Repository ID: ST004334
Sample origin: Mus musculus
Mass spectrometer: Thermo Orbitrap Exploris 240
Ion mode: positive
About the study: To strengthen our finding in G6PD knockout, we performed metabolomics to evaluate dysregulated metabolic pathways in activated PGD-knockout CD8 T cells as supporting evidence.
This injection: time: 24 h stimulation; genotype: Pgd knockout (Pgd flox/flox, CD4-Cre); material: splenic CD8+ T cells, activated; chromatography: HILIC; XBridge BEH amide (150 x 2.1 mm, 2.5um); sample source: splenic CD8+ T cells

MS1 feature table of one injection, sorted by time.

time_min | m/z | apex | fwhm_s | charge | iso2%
15.29 | 416.877 | 2.3e5 | 11 | - | -
15.29 | 454.890 | 1.5e5 | 12 | - | -
15.29 | 440.838 | 1.5e5 | 10 | - | -
15.29 | 462.820 | 1.2e5 | 10 | - | -
15.29 | 502.839 | 9.3e4 | 9 | - | -
15.29 | 284.889 | 9.2e4 | 14 | - | -
15.29 | 174.160 | 8.1e4 | 10 | - | -
15.29 | 478.852 | 6.9e4 | 9 | - | -
15.29 | 524.820 | 6.9e4 | 8 | - | -
15.29 | 396.874 | 6.3e4 | 8 | - | -
15.29 | 542.857 | 6.0e4 | 7 | - | -
15.29 | 586.822 | 4.9e4 | 7 | - | -
15.29 | 349.921 | 4.5e4 | 6 | - | -
15.29 | 336.872 | 3.7e4 | 8 | - | -
15.31 | 414.898 | 6.3e5 | 14 | - | -
15.31 | 160.959 | 1.6e5 | 15 | - | -
15.31 | 208.938 | 1.5e5 | 16 | - | -
15.31 | 262.907 | 9.7e4 | 12 | - | -
15.31 | 421.861 | 9.0e4 | 8 | - | -
15.31 | 144.924 | 7.8e4 | 12 | - | -
15.31 | 544.823 | 5.8e4 | 8 | - | -
15.31 | 548.866 | 5.7e4 | 7 | - | -
15.31 | 608.803 | 5.2e4 | 7 | - | -
15.31 | 493.820 | 5.1e4 | 8 | - | -
15.31 | 482.830 | 4.9e4 | 5 | - | -
15.31 | 366.892 | 4.2e4 | 7 | - | -
15.31 | 415.893 | 3.8e4 | 5 | - | -
15.31 | 692.785 | 3.7e4 | 6 | - | -
15.31 | 668.824 | 3.6e4 | 4 | - | -
15.32 | 128.950 | 3.6e5 | 3 | - | -
15.32 | 432.851 | 1.4e5 | 8 | - | -
15.32 | 454.833 | 1.2e5 | 11 | - | -
15.32 | 391.940 | 9.5e4 | 11 | - | -
15.32 | 443.842 | 7.1e4 | 5 | - | -
15.32 | 500.860 | 6.7e4 | 8 | - | -
15.32 | 522.842 | 6.5e4 | 6 | - | -
15.32 | 516.834 | 6.0e4 | 6 | - | -
15.32 | 632.848 | 5.8e4 | 8 | - | -
15.32 | 670.804 | 4.9e4 | 7 | - | -
15.32 | 324.881 | 4.1e4 | 8 | - | -
15.34 | 570.848 | 1.3e5 | 13 | - | -
15.34 | 227.660 | 1.2e5 | 8 | - | -
15.34 | 485.834 | 1.1e5 | 7 | - | -
15.34 | 536.894 | 9.9e4 | 12 | - | -
15.34 | 530.829 | 8.7e4 | 9 | - | -
15.34 | 600.284 | 6.7e4 | 6 | - | -
15.34 | 144.932 | 5.6e4 | 11 | - | -
15.34 | 350.187 | 4.7e4 | 8 | - | -
15.34 | 478.877 | 4.6e4 | 7 | - | -
15.35 | 226.905 | 5.3e5 | 16 | - | -
15.35 | 424.865 | 4.7e5 | 13 | - | -
15.35 | 508.847 | 1.2e5 | 10 | - | -
15.35 | 435.855 | 1.1e5 | 10 | - | -
15.35 | 474.843 | 8.6e4 | 7 | - | -
15.35 | 473.853 | 6.8e4 | 6 | - | -
15.35 | 524.904 | 6.3e4 | 5 | - | -
15.35 | 415.959 | 6.2e4 | 6 | - | -
15.35 | 309.929 | 5.3e4 | 9 | - | -
15.37 | 472.940 | 6.6e5 | 20 | - | -
15.37 | 402.883 | 5.2e5 | 14 | - | -
15.37 | 296.918 | 3.6e5 | 17 | - | -
15.37 | 496.901 | 3.4e5 | 16 | - | -
15.37 | 430.929 | 2.8e5 | 15 | - | -
15.37 | 392.916 | 2.6e5 | 15 | - | -
15.37 | 474.920 | 1.7e5 | 14 | - | -
15.37 | 466.856 | 1.6e5 | 11 | - | -
15.37 | 317.916 | 1.4e5 | 16 | - | -
15.37 | 461.873 | 1.1e5 | 10 | - | -
15.37 | 498.881 | 1.0e5 | 11 | - | -
15.37 | 592.829 | 1.0e5 | 10 | - | -
15.37 | 350.986 | 9.9e4 | 6 | - | -
15.37 | 544.881 | 9.9e4 | 12 | - | -
15.37 | 392.935 | 9.2e4 | 11 | - | -
15.37 | 462.862 | 9.2e4 | 8 | - | -
15.37 | 526.884 | 9.0e4 | 10 | - | -
15.37 | 477.847 | 8.0e4 | 8 | - | -
15.37 | 676.812 | 6.6e4 | 7 | - | -
15.37 | 514.854 | 6.5e4 | 6 | - | -
15.37 | 394.896 | 6.3e4 | 7 | - | -
15.38 | 356.914 | 5.8e5 | 24 | - | -
15.38 | 446.846 | 4.0e5 | 17 | - | -
15.38 | 486.865 | 3.0e5 | 14 | - | -
15.38 | 413.874 | 1.6e5 | 14 | - | -
15.38 | 559.850 | 1.5e5 | 14 | - | -
15.38 | 490.894 | 1.3e5 | 10 | - | -
15.38 | 462.878 | 1.2e5 | 13 | - | -
15.38 | 555.856 | 9.8e4 | 5 | - | -
15.38 | 487.848 | 8.9e4 | 11 | - | -
15.38 | 459.893 | 7.8e4 | 6 | - | -
15.38 | 664.866 | 7.3e4 | 6 | - | -
15.40 | 554.943 | 4.4e5 | 23 | - | -
15.40 | 578.905 | 2.5e5 | 16 | - | -
15.40 | 380.901 | 2.3e5 | 15 | - | -
15.40 | 454.876 | 1.9e5 | 14 | - | -
15.40 | 412.884 | 1.8e5 | 15 | - | -
15.40 | 556.923 | 1.4e5 | 18 | - | -
15.40 | 520.862 | 1.4e5 | 13 | - | -
15.40 | 418.892 | 1.3e5 | 11 | - | -
15.40 | 406.968 | 1.0e5 | 10 | - | -
15.40 | 654.829 | 9.5e4 | 10 | - | -
